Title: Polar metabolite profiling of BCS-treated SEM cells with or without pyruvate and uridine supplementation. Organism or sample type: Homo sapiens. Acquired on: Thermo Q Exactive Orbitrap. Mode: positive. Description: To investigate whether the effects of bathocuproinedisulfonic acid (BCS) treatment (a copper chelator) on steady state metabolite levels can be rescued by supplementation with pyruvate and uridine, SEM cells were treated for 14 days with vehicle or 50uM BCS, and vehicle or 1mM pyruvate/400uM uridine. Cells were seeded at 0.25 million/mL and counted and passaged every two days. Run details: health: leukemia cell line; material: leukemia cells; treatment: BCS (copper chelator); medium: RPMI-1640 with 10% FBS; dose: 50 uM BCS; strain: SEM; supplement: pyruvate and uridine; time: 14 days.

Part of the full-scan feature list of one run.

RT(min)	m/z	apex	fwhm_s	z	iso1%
9.44	126.055	6.4e4	12	-	-
9.44	213.087	5.6e4	9	-	-
9.44	240.142	5.3e4	21	-	-
9.46	508.108	4.5e5	7	-	-
9.46	267.097	4.0e5	10	-	-
9.46	302.097	3.4e5	15	-	-
9.46	151.096	3.2e5	523	-	-
9.46	101.059	2.0e5	19	-	-
9.46	120.044	1.8e5	10	-	-
9.46	96.044	1.4e5	15	-	-
9.46	100.075	1.3e5	24	-	-
9.46	75.100	1.2e5	509	-	-
9.46	361.170	9.0e4	10	-	-
9.46	128.070	8.3e4	39	-	-
9.46	332.077	7.7e4	12	-	-
9.46	221.003	6.9e4	7	-	-
9.49	190.049	7.5e4	31	-	-
9.49	185.128	6.7e4	15	-	-
9.49	240.107	5.9e4	9	-	-
9.49	540.044	5.1e4	21	-	-
9.51	227.113	2.4e5	12	-	-
9.51	203.175	6.4e4	15	-	-
9.51	209.153	6.1e4	16	-	-
9.51	680.471	5.6e4	7	-	-
9.51	110.060	3.8e4	12	-	-
9.54	252.107	5.3e5	10	-	-
9.54	79.043	1.4e5	13	-	-
9.54	144.138	1.3e5	438	-	-
9.54	177.159	9.4e4	28	-	-
9.54	255.008	8.7e4	10	-	-
9.54	141.138	8.7e4	18	-	-
9.54	89.107	8.2e4	12	-	-
9.54	150.076	7.7e4	6	-	-
9.54	142.086	7.3e4	100	-	-
9.54	171.101	6.7e4	15	-	-
9.54	380.165	6.5e4	63	-	-
9.54	138.091	6.0e4	16	-	-
9.56	148.068	3.5e5	12	-	-
9.56	358.070	3.4e5	10	-	-
9.56	85.028	2.1e5	10	-	-
